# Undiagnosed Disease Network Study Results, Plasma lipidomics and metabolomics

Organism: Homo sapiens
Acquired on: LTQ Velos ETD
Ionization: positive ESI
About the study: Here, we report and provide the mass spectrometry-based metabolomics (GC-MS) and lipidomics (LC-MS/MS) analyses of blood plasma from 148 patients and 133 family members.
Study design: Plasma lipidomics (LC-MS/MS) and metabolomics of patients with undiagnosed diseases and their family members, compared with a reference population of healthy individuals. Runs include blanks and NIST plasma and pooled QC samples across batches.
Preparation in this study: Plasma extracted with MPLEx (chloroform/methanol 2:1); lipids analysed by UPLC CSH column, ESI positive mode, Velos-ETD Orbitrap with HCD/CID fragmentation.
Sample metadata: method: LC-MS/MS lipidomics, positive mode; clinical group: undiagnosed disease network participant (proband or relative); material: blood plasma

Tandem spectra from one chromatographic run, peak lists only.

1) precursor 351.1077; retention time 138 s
BEGIN PEAKS
<333.243, 100>
<332.332, 26>
<319.060, 44>
<315.186, 18>
<293.038, 62>
<219.077, 25>
<218.171, 18>
<211.123, 32>
<172.047, 17>
<171.030, 37>
END PEAKS

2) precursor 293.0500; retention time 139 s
BEGIN PEAKS
<274.982, 53>
<260.985, 87>
<260.002, 2>
<242.952, 14>
<228.901, 1>
<214.995, 100>
<196.993, 45>
<166.975, 1>
<159.989, 2>
END PEAKS

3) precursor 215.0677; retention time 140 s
BEGIN PEAKS
<197.068, 4>
<184.888, 2>
<183.056, 3>
<164.961, 12>
<137.037, 3>
<119.007, 100>
<101.014, 25>
<96.942, 8>
<83.051, 15>
<71.057, 6>
END PEAKS

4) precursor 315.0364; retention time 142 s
BEGIN PEAKS
<315.033, 18>
<298.213, 5>
<297.094, 34>
<287.210, 13>
<283.982, 8>
<283.001, 100>
<273.321, 6>
<255.176, 4>
<254.132, 6>
<218.917, 5>
END PEAKS

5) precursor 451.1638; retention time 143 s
BEGIN PEAKS
<433.123, 39>
<395.069, 100>
<387.177, 41>
<377.099, 2>
<339.126, 1>
<331.119, 4>
END PEAKS

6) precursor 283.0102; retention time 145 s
BEGIN PEAKS
<265.108, 22>
<254.994, 3>
<241.143, 5>
<239.068, 19>
<229.201, 7>
<221.119, 11>
<195.039, 18>
<177.019, 100>
<132.990, 92>
<89.038, 64>
END PEAKS

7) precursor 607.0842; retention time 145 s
BEGIN PEAKS
<589.263, 1>
<321.121, 22>
<320.105, 1>
<315.037, 55>
<310.126, 2>
<309.121, 100>
<283.009, 2>
<277.131, 15>
<275.114, 2>
<133.086, 2>
END PEAKS

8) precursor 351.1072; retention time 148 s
BEGIN PEAKS
<333.363, 100>
<332.227, 31>
<319.198, 22>
<315.229, 16>
<293.268, 69>
<291.121, 15>
<273.106, 22>
<211.210, 25>
<172.182, 36>
<171.089, 65>
END PEAKS

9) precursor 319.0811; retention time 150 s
BEGIN PEAKS
<302.161, 100>
<289.281, 23>
<287.187, 31>
<277.257, 16>
<274.238, 18>
<204.016, 11>
<191.118, 13>
<163.144, 21>
<133.129, 46>
<108.988, 8>
END PEAKS

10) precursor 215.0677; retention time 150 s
BEGIN PEAKS
<197.029, 5>
<185.057, 2>
<183.076, 3>
<164.991, 10>
<137.067, 3>
<118.999, 100>
<100.994, 24>
<96.954, 9>
<83.034, 17>
<71.062, 6>
END PEAKS

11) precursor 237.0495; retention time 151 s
BEGIN PEAKS
<219.983, 5>
<219.174, 33>
<218.050, 6>
<209.046, 6>
<204.960, 100>
<179.001, 8>
<177.093, 14>
<163.097, 9>
<118.960, 26>
<103.984, 32>
END PEAKS

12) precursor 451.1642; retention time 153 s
BEGIN PEAKS
<433.068, 43>
<395.015, 100>
<387.103, 46>
<377.093, 2>
<369.176, 1>
<339.016, 1>
<331.099, 4>
<236.982, 3>
END PEAKS

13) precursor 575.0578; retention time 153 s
BEGIN PEAKS
<562.989, 2>
<515.158, 2>
<465.486, 3>
<411.133, 2>
<315.037, 100>
<283.010, 86>
<254.093, 11>
<249.946, 2>
<135.152, 3>
<119.876, 2>
END PEAKS

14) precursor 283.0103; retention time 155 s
BEGIN PEAKS
<266.143, 6>
<265.227, 19>
<251.220, 13>
<239.202, 13>
<221.028, 6>
<195.169, 22>
<177.176, 82>
<132.978, 100>
<100.990, 5>
<89.012, 38>
END PEAKS

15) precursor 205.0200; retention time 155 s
BEGIN PEAKS
<188.787, 6>
<188.058, 100>
<187.157, 36>
<173.066, 16>
<163.062, 13>
<149.079, 36>
<147.131, 5>
<116.034, 18>
<114.995, 14>
<104.123, 18>
END PEAKS

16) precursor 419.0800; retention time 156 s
BEGIN PEAKS
<283.010, 52>
<255.096, 40>
<254.091, 23>
<245.126, 12>
<237.049, 15>
<186.995, 28>
<186.912, 31>
<164.929, 16>
<128.953, 100>
<104.992, 16>
END PEAKS

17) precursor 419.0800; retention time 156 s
BEGIN PEAKS
<402.190, 11>
<401.191, 25>
<374.855, 11>
<361.042, 14>
<359.149, 12>
<337.045, 17>
<283.059, 10>
<274.986, 15>
<255.026, 20>
<237.087, 100>
END PEAKS

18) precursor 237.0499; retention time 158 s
BEGIN PEAKS
<219.916, 3>
<219.095, 13>
<204.944, 100>
<181.141, 4>
<164.205, 9>
<163.063, 16>
<159.092, 4>
<141.064, 6>
<118.998, 16>
<104.041, 10>
END PEAKS

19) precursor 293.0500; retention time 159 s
BEGIN PEAKS
<275.842, 1>
<275.014, 56>
<260.996, 95>
<243.011, 14>
<229.030, 1>
<215.844, 2>
<215.008, 100>
<211.104, 5>
<197.019, 41>
<128.884, 14>
END PEAKS

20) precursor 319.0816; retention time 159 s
BEGIN PEAKS
<237.051, 56>
<218.988, 42>
<166.022, 52>
<129.141, 50>
<128.954, 100>
<124.900, 44>
<115.026, 44>
<114.878, 48>
<100.981, 42>
END PEAKS

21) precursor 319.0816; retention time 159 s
BEGIN PEAKS
<302.294, 20>
<301.197, 52>
<291.026, 14>
<287.141, 72>
<261.221, 19>
<259.188, 22>
<241.250, 36>
<237.073, 100>
<226.981, 28>
<223.228, 21>
END PEAKS

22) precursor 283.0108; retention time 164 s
BEGIN PEAKS
<265.122, 100>
<251.266, 11>
<239.133, 22>
<233.226, 17>
<221.154, 15>
<195.172, 26>
<180.112, 10>
<177.210, 94>
<174.183, 15>
<133.082, 83>
END PEAKS

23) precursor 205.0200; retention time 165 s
BEGIN PEAKS
<188.103, 100>
<187.035, 25>
<177.116, 8>
<172.970, 29>
<163.111, 10>
<162.182, 7>
<149.011, 44>
<131.088, 31>
<116.035, 9>
<103.995, 11>
END PEAKS

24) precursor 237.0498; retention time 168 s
BEGIN PEAKS
<219.147, 58>
<209.193, 8>
<205.049, 100>
<191.074, 9>
<178.954, 12>
<177.134, 10>
<163.049, 29>
<160.118, 10>
<138.122, 10>
<104.022, 39>
END PEAKS

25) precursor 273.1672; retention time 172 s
BEGIN PEAKS
<255.221, 100>
<241.031, 37>
<237.156, 19>
<227.253, 58>
<215.264, 40>
<198.019, 22>
<163.158, 21>
<133.022, 28>
<123.110, 16>
<97.025, 17>
END PEAKS

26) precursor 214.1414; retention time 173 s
BEGIN PEAKS
<211.132, 19>
<197.132, 100>
<196.095, 81>
<186.164, 34>
<179.191, 33>
<172.125, 37>
<158.038, 83>
<156.829, 10>
<141.039, 18>
<125.977, 11>
END PEAKS

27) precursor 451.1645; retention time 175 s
BEGIN PEAKS
<433.142, 26>
<395.081, 100>
<387.153, 29>
<377.081, 1>
<331.125, 2>
END PEAKS

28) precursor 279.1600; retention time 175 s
BEGIN PEAKS
<260.859, 4>
<233.197, 3>
<215.068, 9>
<201.054, 9>
<197.056, 4>
<183.042, 11>
<180.903, 4>
<164.931, 3>
<149.023, 100>
<120.967, 4>
END PEAKS

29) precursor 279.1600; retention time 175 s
BEGIN PEAKS
<261.129, 12>
<251.249, 3>
<246.995, 3>
<243.173, 3>
<215.190, 3>
<205.011, 100>
<203.009, 2>
<201.076, 4>
<196.996, 3>
<148.998, 31>
END PEAKS

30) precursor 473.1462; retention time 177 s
BEGIN PEAKS
<456.266, 13>
<455.114, 37>
<454.150, 6>
<437.415, 6>
<431.746, 8>
<418.094, 9>
<417.086, 51>
<413.778, 5>
<410.092, 26>
<409.104, 100>
END PEAKS

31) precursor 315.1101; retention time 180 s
BEGIN PEAKS
<297.011, 18>
<287.052, 4>
<282.982, 29>
<269.053, 5>
<256.062, 39>
<255.068, 100>
<254.182, 11>
<187.006, 6>
<153.083, 9>
<85.047, 21>
END PEAKS

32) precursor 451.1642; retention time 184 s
BEGIN PEAKS
<433.158, 57>
<395.121, 100>
<387.235, 60>
<377.142, 2>
<339.101, 1>
<331.161, 5>
END PEAKS

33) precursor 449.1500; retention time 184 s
BEGIN PEAKS
<449.147, 14>
<393.086, 100>
<337.024, 33>
<328.833, 3>
<260.993, 6>
END PEAKS

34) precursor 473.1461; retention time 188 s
BEGIN PEAKS
<456.151, 4>
<455.190, 12>
<437.358, 3>
<417.020, 12>
<413.747, 4>
<410.107, 18>
<409.073, 100>
<374.975, 3>
<373.124, 13>
<333.079, 4>
END PEAKS

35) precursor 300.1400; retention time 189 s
BEGIN PEAKS
<283.214, 100>
<282.149, 22>
<272.040, 4>
<266.214, 3>
<255.210, 5>
<241.102, 10>
<240.289, 4>
<205.135, 3>
<168.167, 3>
<99.089, 3>
END PEAKS

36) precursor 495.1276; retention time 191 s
BEGIN PEAKS
<478.535, 38>
<477.374, 100>
<476.742, 80>
<463.295, 20>
<459.552, 29>
<439.072, 36>
<437.266, 23>
<436.263, 21>
<435.307, 41>
<375.157, 23>
END PEAKS

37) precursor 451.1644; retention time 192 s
BEGIN PEAKS
<433.030, 49>
<395.002, 100>
<394.093, 2>
<387.065, 57>
<377.095, 2>
<339.028, 2>
<331.030, 4>
END PEAKS

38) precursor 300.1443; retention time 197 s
BEGIN PEAKS
<283.103, 100>
<282.252, 46>
<255.235, 7>
<241.244, 16>
<240.279, 14>
<214.167, 6>
<183.229, 6>
<172.088, 9>
<109.001, 7>
<99.077, 9>
END PEAKS

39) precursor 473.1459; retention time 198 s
BEGIN PEAKS
<456.298, 7>
<455.319, 21>
<437.413, 7>
<417.190, 22>
<413.892, 5>
<413.026, 7>
<410.252, 23>
<409.199, 100>
<371.253, 6>
<353.132, 7>
END PEAKS

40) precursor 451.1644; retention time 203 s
BEGIN PEAKS
<433.087, 48>
<395.033, 100>
<387.144, 52>
<386.290, 1>
<377.040, 2>
<338.963, 1>
<331.079, 4>
END PEAKS

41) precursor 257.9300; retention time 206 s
BEGIN PEAKS
<241.191, 100>
<239.121, 24>
<228.056, 11>
<226.236, 14>
<215.215, 13>
<196.900, 13>
<186.168, 21>
<183.035, 23>
<155.032, 16>
<104.122, 15>
END PEAKS

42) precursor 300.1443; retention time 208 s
BEGIN PEAKS
<283.088, 100>
<282.160, 42>
<264.076, 9>
<255.131, 7>
<254.200, 14>
<242.287, 11>
<241.168, 10>
<212.177, 10>
<172.220, 7>
<114.051, 14>
END PEAKS

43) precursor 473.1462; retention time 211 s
BEGIN PEAKS
<455.201, 34>
<437.394, 9>
<436.706, 5>
<431.712, 11>
<417.094, 31>
<413.332, 9>
<410.938, 4>
<410.074, 16>
<409.091, 100>
<375.099, 5>
END PEAKS

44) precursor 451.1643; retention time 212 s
BEGIN PEAKS
<433.115, 48>
<395.728, 1>
<395.085, 100>
<387.156, 54>
<377.088, 2>
<331.151, 5>
END PEAKS

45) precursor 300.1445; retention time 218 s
BEGIN PEAKS
<283.160, 96>
<282.183, 100>
<272.285, 10>
<257.771, 13>
<243.145, 17>
<240.234, 7>
<225.270, 9>
<212.115, 15>
<132.100, 8>
<124.085, 12>
END PEAKS

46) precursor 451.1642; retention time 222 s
BEGIN PEAKS
<433.073, 48>
<395.046, 100>
<387.118, 56>
<377.061, 2>
<338.968, 2>
<331.090, 5>
END PEAKS

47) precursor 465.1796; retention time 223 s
BEGIN PEAKS
<447.364, 2>
<433.111, 100>
<409.053, 49>
<387.138, 63>
<377.134, 3>
<369.224, 1>
<331.116, 4>
END PEAKS

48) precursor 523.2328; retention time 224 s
BEGIN PEAKS
<523.228, 12>
<465.183, 16>
<460.819, 100>
<442.808, 70>
<433.158, 13>
<392.206, 8>
<387.188, 12>
<362.841, 41>
<270.163, 9>
<206.981, 11>
END PEAKS

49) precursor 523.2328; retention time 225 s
BEGIN PEAKS
<505.293, 16>
<504.450, 7>
<487.286, 6>
<477.181, 4>
<465.097, 100>
<463.396, 6>
<462.351, 3>
<425.059, 5>
<403.258, 4>
<309.328, 3>
END PEAKS

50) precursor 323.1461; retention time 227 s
BEGIN PEAKS
<306.247, 7>
<305.153, 100>
<291.192, 9>
<287.260, 16>
<281.133, 7>
<265.087, 8>
<263.165, 10>
<252.197, 6>
<251.208, 26>
<209.058, 6>
END PEAKS

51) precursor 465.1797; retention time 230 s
BEGIN PEAKS
<447.227, 2>
<433.062, 100>
<409.022, 42>
<387.100, 65>
<376.977, 3>
<369.131, 1>
<331.065, 5>
END PEAKS

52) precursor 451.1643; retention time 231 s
BEGIN PEAKS
<433.084, 47>
<395.010, 100>
<387.085, 54>
<377.010, 2>
<339.058, 2>
<331.131, 4>
END PEAKS

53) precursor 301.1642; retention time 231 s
BEGIN PEAKS
<240.232, 100>
END PEAKS

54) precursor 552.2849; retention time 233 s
BEGIN PEAKS
<497.686, 4>
<489.773, 23>
<471.761, 100>
<465.184, 8>
<460.998, 4>
<433.150, 9>
<391.795, 60>
<387.192, 9>
<334.985, 4>
<331.127, 4>
END PEAKS

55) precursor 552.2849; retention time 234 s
BEGIN PEAKS
<535.352, 6>
<534.171, 15>
<533.465, 7>
<516.350, 3>
<494.161, 5>
<492.812, 4>
<465.047, 100>
<453.922, 4>
<327.264, 5>
<239.175, 4>
END PEAKS

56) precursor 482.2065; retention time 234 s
BEGIN PEAKS
<402.833, 72>
<350.426, 15>
<339.250, 100>
<331.132, 18>
<303.103, 16>
<218.117, 14>
<186.945, 14>
<164.929, 27>
<119.143, 15>
<103.049, 14>
END PEAKS

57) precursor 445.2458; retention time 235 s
BEGIN PEAKS
<445.248, 100>
<427.322, 33>
<409.311, 25>
<364.835, 22>
<343.131, 24>
<341.016, 15>
<300.146, 29>
<284.870, 28>
<271.206, 25>
<253.194, 16>
END PEAKS

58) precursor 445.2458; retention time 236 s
BEGIN PEAKS
<436.521, 12>
<429.072, 58>
<428.122, 12>
<427.259, 100>
<426.338, 8>
<409.342, 27>
<399.225, 16>
<391.319, 12>
<389.075, 8>
<371.132, 8>
END PEAKS

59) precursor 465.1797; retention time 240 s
BEGIN PEAKS
<433.132, 100>
<409.129, 47>
<387.179, 65>
<377.097, 3>
<331.162, 5>
END PEAKS

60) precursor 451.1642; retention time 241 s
BEGIN PEAKS
<434.154, 2>
<433.138, 47>
<395.105, 100>
<387.158, 54>
<377.096, 2>
<339.124, 2>
<331.163, 5>
END PEAKS

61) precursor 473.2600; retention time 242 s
BEGIN PEAKS
<455.242, 33>
<437.347, 19>
<431.801, 6>
<416.982, 18>
<415.102, 6>
<410.188, 28>
<409.115, 100>
<371.183, 10>
<359.171, 6>
<353.133, 4>
END PEAKS

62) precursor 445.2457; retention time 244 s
BEGIN PEAKS
<445.244, 36>
<429.105, 100>
<427.334, 58>
<426.274, 13>
<409.199, 32>
<358.940, 11>
<347.225, 12>
<315.039, 11>
<274.320, 14>
<271.136, 15>
END PEAKS

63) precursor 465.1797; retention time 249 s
BEGIN PEAKS
<433.063, 100>
<408.993, 45>
<387.086, 65>
<376.983, 3>
<369.147, 1>
<331.055, 5>
END PEAKS

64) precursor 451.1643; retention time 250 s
BEGIN PEAKS
<434.115, 4>
<433.113, 50>
<395.067, 100>
<387.150, 54>
<377.125, 2>
<339.043, 1>
<331.086, 4>
END PEAKS

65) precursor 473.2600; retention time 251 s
BEGIN PEAKS
<456.139, 10>
<455.249, 49>
<438.381, 7>
<437.222, 19>
<417.181, 14>
<410.221, 33>
<409.195, 100>
<387.225, 8>
<371.343, 7>
<357.224, 8>
END PEAKS

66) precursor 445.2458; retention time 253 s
BEGIN PEAKS
<436.940, 9>
<429.114, 26>
<427.959, 12>
<427.242, 100>
<409.303, 10>
<389.241, 9>
<329.238, 8>
<295.711, 9>
<271.146, 8>
<247.208, 9>
END PEAKS

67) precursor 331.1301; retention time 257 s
BEGIN PEAKS
<313.126, 3>
<301.115, 2>
<275.913, 2>
<275.065, 100>
<231.025, 42>
<227.079, 9>
<180.974, 7>
<174.956, 64>
<101.117, 3>
<83.071, 9>
END PEAKS

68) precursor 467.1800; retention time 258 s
BEGIN PEAKS
<467.185, 81>
<435.160, 100>
<411.123, 13>
<389.199, 58>
<379.096, 32>
<378.096, 9>
<371.188, 14>
<333.136, 66>
<332.134, 27>
<331.131, 15>
END PEAKS

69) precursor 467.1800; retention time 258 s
BEGIN PEAKS
<435.073, 100>
<434.102, 68>
<433.139, 10>
<411.050, 21>
<410.052, 20>
<409.120, 6>
<389.126, 61>
<388.149, 46>
<387.145, 12>
<333.085, 4>
END PEAKS

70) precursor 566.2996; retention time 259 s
BEGIN PEAKS
<549.322, 35>
<548.266, 21>
<507.107, 8>
<506.286, 8>
<493.349, 14>
<491.468, 5>
<481.156, 5>
<465.128, 100>
<436.159, 5>
<386.997, 6>
END PEAKS

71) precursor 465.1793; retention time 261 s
BEGIN PEAKS
<433.107, 100>
<432.486, 2>
<409.055, 39>
<387.134, 68>
<377.071, 3>
<331.127, 4>
END PEAKS

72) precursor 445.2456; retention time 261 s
BEGIN PEAKS
<429.203, 29>
<427.933, 18>
<427.321, 100>
<389.245, 14>
<383.306, 12>
<360.947, 12>
<343.102, 19>
<329.357, 20>
<314.347, 26>
<182.949, 13>
END PEAKS

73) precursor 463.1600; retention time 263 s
BEGIN PEAKS
<463.165, 29>
<407.102, 100>
<351.040, 20>
<275.008, 13>
<177.031, 1>
<147.117, 1>
END PEAKS

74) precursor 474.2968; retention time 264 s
BEGIN PEAKS
<410.180, 43>
<409.175, 97>
<399.655, 8>
<387.195, 34>
<331.130, 100>
<183.192, 11>
<148.935, 8>
<100.963, 10>
END PEAKS

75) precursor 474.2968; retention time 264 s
BEGIN PEAKS
<465.516, 9>
<457.145, 9>
<456.293, 18>
<455.416, 20>
<439.165, 7>
<438.344, 8>
<437.233, 13>
<409.349, 6>
<387.121, 100>
<331.201, 5>
END PEAKS

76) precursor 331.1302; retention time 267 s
BEGIN PEAKS
<313.129, 3>
<301.113, 3>
<275.769, 2>
<275.044, 100>
<231.021, 43>
<227.033, 8>
<180.994, 6>
<174.978, 71>
<101.058, 4>
<82.992, 11>
END PEAKS

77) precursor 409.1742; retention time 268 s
BEGIN PEAKS
<391.371, 5>
<377.109, 100>
<353.199, 3>
<352.105, 2>
<351.059, 3>
<331.151, 59>
<245.245, 1>
END PEAKS

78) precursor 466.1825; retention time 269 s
BEGIN PEAKS
<435.160, 100>
<411.124, 11>
<389.199, 52>
<387.192, 9>
<379.096, 32>
<378.096, 12>
<371.189, 12>
<333.136, 66>
<332.133, 23>
<331.129, 14>
END PEAKS

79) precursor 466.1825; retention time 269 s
BEGIN PEAKS
<435.065, 100>
<434.091, 70>
<433.079, 10>
<411.031, 21>
<410.042, 18>
<409.059, 8>
<389.101, 64>
<388.119, 47>
<387.130, 11>
<333.086, 4>
END PEAKS

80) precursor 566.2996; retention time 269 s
BEGIN PEAKS
<557.210, 6>
<549.248, 19>
<548.329, 11>
<534.158, 4>
<510.170, 6>
<508.079, 5>
<507.099, 6>
<468.220, 7>
<465.073, 100>
<377.179, 4>
END PEAKS

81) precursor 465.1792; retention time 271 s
BEGIN PEAKS
<433.087, 100>
<409.049, 25>
<387.120, 67>
<377.029, 3>
<331.094, 5>
END PEAKS

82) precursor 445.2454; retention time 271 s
BEGIN PEAKS
<429.104, 89>
<428.236, 40>
<427.080, 100>
<387.150, 7>
<385.321, 27>
<341.121, 19>
<318.815, 20>
<243.172, 17>
<235.200, 40>
<189.014, 64>
END PEAKS

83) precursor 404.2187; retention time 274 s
BEGIN PEAKS
<387.152, 100>
<386.316, 77>
<369.223, 53>
<368.218, 27>
<349.248, 21>
<344.018, 23>
<312.074, 23>
<291.293, 24>
<256.137, 23>
<139.106, 26>
END PEAKS

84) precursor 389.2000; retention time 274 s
BEGIN PEAKS
<389.199, 31>
<333.136, 100>
<332.134, 30>
<331.132, 2>
<277.073, 4>
<276.071, 2>
<232.082, 2>
<177.020, 2>
<176.018, 2>
<175.015, 3>
END PEAKS

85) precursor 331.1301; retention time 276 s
BEGIN PEAKS
<331.131, 7>
<313.172, 2>
<300.932, 2>
<275.003, 100>
<230.959, 43>
<226.963, 9>
<180.927, 7>
<174.894, 64>
<100.981, 4>
<82.994, 10>
END PEAKS

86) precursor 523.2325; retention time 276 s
BEGIN PEAKS
<505.232, 12>
<491.424, 3>
<487.302, 3>
<485.189, 3>
<465.126, 100>
<463.165, 6>
<419.254, 6>
<367.043, 3>
<316.900, 3>
<139.044, 3>
END PEAKS

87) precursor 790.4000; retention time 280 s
BEGIN PEAKS
<773.502, 100>
<772.606, 16>
<705.982, 9>
<504.262, 11>
<465.312, 15>
<425.288, 9>
<407.239, 11>
<349.316, 9>
<291.124, 8>
<233.258, 9>
END PEAKS

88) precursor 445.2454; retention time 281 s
BEGIN PEAKS
<442.800, 9>
<436.306, 25>
<428.953, 5>
<428.270, 4>
<427.357, 100>
<417.281, 28>
<411.123, 7>
<408.946, 20>
<389.191, 22>
<303.196, 35>
END PEAKS

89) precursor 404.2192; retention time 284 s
BEGIN PEAKS
<387.249, 95>
<386.308, 100>
<376.242, 12>
<368.163, 25>
<348.255, 18>
<344.227, 15>
<330.104, 13>
<319.094, 12>
<284.178, 14>
<274.893, 14>
END PEAKS

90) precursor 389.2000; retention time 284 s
BEGIN PEAKS
<389.199, 31>
<333.136, 100>
<332.134, 30>
<331.130, 4>
<277.073, 4>
<276.071, 2>
<233.082, 2>
<232.081, 2>
<177.020, 2>
<175.016, 2>
END PEAKS

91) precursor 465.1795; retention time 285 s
BEGIN PEAKS
<447.166, 7>
<433.030, 100>
<415.068, 7>
<408.993, 29>
<387.076, 84>
<376.972, 3>
<369.124, 8>
<331.040, 4>
<180.970, 2>
END PEAKS

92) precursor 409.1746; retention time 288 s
BEGIN PEAKS
<392.321, 8>
<391.253, 69>
<390.323, 16>
<377.062, 100>
<373.205, 13>
<363.416, 6>
<335.246, 6>
<331.220, 63>
<321.165, 8>
<291.285, 6>
END PEAKS

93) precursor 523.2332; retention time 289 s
BEGIN PEAKS
<505.233, 12>
<504.542, 10>
<487.171, 3>
<486.322, 4>
<465.050, 100>
<463.061, 7>
<424.980, 4>
<348.333, 8>
<347.278, 4>
<303.121, 4>
END PEAKS

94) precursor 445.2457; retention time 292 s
BEGIN PEAKS
<436.944, 7>
<429.030, 52>
<427.313, 100>
<409.370, 21>
<389.042, 7>
<387.232, 7>
<385.065, 9>
<343.277, 10>
<341.082, 8>
<333.266, 9>
END PEAKS

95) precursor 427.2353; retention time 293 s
BEGIN PEAKS
<410.176, 42>
<409.187, 100>
<391.234, 31>
<367.231, 11>
<328.858, 34>
<297.246, 15>
<287.131, 23>
<269.129, 94>
<128.998, 25>
<111.011, 12>
END PEAKS

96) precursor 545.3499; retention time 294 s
BEGIN PEAKS
<527.328, 100>
<509.245, 22>
<488.993, 77>
<487.186, 39>
<485.113, 58>
<450.235, 37>
<449.096, 26>
<447.255, 23>
<423.290, 21>
<409.196, 24>
END PEAKS

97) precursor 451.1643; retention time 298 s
BEGIN PEAKS
<433.091, 58>
<432.465, 2>
<395.030, 100>
<394.202, 5>
<387.100, 68>
<377.025, 3>
<369.192, 1>
<338.980, 1>
<331.054, 5>
END PEAKS

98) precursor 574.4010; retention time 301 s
BEGIN PEAKS
<565.771, 25>
<565.166, 42>
<557.317, 36>
<556.378, 100>
<555.314, 37>
<516.303, 31>
<511.062, 30>
<489.132, 30>
<487.238, 54>
<186.047, 24>
END PEAKS

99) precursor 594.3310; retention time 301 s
BEGIN PEAKS
<451.164, 92>
<433.155, 11>
<408.281, 5>
<395.104, 13>
<387.191, 7>
<331.127, 11>
<287.348, 5>
<131.176, 5>
<102.127, 100>
END PEAKS

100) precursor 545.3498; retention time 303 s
BEGIN PEAKS
<527.351, 17>
<489.224, 100>
<487.316, 21>
<486.308, 13>
<485.106, 15>
<450.120, 64>
<449.084, 12>
<394.073, 16>
<393.076, 18>
<339.256, 9>
END PEAKS

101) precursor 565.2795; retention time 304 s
BEGIN PEAKS
<539.469, 4>
<509.218, 19>
<451.165, 100>
<433.158, 8>
<395.101, 16>
<387.193, 8>
<239.140, 3>
<182.831, 4>
<152.195, 4>
<117.094, 4>
END PEAKS

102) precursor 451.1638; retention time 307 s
BEGIN PEAKS
<433.049, 56>
<394.999, 100>
<394.258, 5>
<387.091, 63>
<386.269, 2>
<376.958, 2>
<369.066, 1>
<338.923, 2>
<331.005, 5>
END PEAKS

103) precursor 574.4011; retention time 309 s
BEGIN PEAKS
<565.353, 100>
<557.333, 58>
<556.492, 72>
<555.673, 43>
<543.802, 22>
<537.284, 26>
<515.148, 20>
<487.328, 70>
<301.259, 18>
<235.107, 25>
END PEAKS

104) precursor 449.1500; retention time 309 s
BEGIN PEAKS
<449.149, 71>
<431.355, 1>
<393.087, 100>
<337.024, 34>
<260.992, 30>
<189.164, 1>
<147.117, 3>
END PEAKS

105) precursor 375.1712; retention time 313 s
BEGIN PEAKS
<375.172, 64>
<319.109, 100>
<263.047, 44>
END PEAKS

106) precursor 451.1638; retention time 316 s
BEGIN PEAKS
<433.065, 19>
<395.032, 100>
<387.145, 19>
<331.106, 2>
END PEAKS

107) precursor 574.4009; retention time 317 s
BEGIN PEAKS
<565.591, 30>
<557.316, 95>
<556.521, 52>
<539.189, 39>
<488.332, 52>
<487.464, 100>
<457.731, 23>
<455.203, 23>
<441.140, 27>
<385.377, 27>
END PEAKS

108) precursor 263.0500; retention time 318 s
BEGIN PEAKS
<245.182, 100>
<235.136, 7>
<221.216, 7>
<203.084, 10>
<163.139, 6>
<151.049, 5>
<149.140, 7>
<137.089, 5>
<109.085, 12>
<95.006, 8>
END PEAKS

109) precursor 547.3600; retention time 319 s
BEGIN PEAKS
<530.477, 30>
<529.375, 43>
<528.686, 9>
<491.138, 11>
<488.231, 23>
<487.148, 100>
<459.290, 7>
<449.039, 14>
<362.282, 16>
<285.049, 8>
END PEAKS

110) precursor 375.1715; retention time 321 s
BEGIN PEAKS
<375.172, 64>
<319.109, 100>
<263.047, 44>
END PEAKS

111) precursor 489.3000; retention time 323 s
BEGIN PEAKS
<433.242, 17>
<432.235, 5>
<409.805, 7>
<391.795, 13>
<377.178, 100>
<376.175, 61>
<375.172, 9>
<321.115, 17>
<320.113, 16>
<319.109, 6>
END PEAKS

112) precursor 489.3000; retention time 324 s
BEGIN PEAKS
<471.276, 1>
<433.151, 100>
<432.225, 35>
<431.290, 4>
<377.098, 13>
<376.103, 8>
<375.210, 2>
END PEAKS

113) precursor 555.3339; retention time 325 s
BEGIN PEAKS
<555.339, 100>
<546.844, 42>
<538.340, 43>
<537.339, 77>
<536.570, 17>
<519.468, 19>
<497.319, 18>
<495.287, 40>
<487.219, 41>
<457.197, 35>
END PEAKS

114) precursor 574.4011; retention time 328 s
BEGIN PEAKS
<557.320, 21>
<556.352, 19>
<555.409, 23>
<541.305, 21>
<539.289, 19>
<523.415, 10>
<511.383, 14>
<488.277, 36>
<487.274, 100>
<452.884, 31>
END PEAKS

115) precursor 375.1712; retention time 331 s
BEGIN PEAKS
<375.172, 64>
<319.109, 100>
<263.047, 43>
END PEAKS

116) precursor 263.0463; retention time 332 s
BEGIN PEAKS
<246.208, 6>
<245.293, 100>
<227.159, 13>
<217.169, 7>
<203.118, 7>
<193.100, 6>
<166.873, 7>
<161.113, 7>
<151.187, 6>
<109.139, 7>
END PEAKS

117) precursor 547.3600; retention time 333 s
BEGIN PEAKS
<538.446, 12>
<530.317, 22>
<529.449, 25>
<528.776, 15>
<503.327, 6>
<489.466, 7>
<488.198, 18>
<487.235, 100>
<486.287, 9>
<449.036, 8>
END PEAKS

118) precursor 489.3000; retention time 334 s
BEGIN PEAKS
<433.240, 23>
<432.239, 6>
<409.805, 3>
<391.794, 5>
<377.178, 100>
<376.175, 65>
<375.172, 11>
<321.115, 12>
<320.112, 14>
<319.110, 4>
END PEAKS
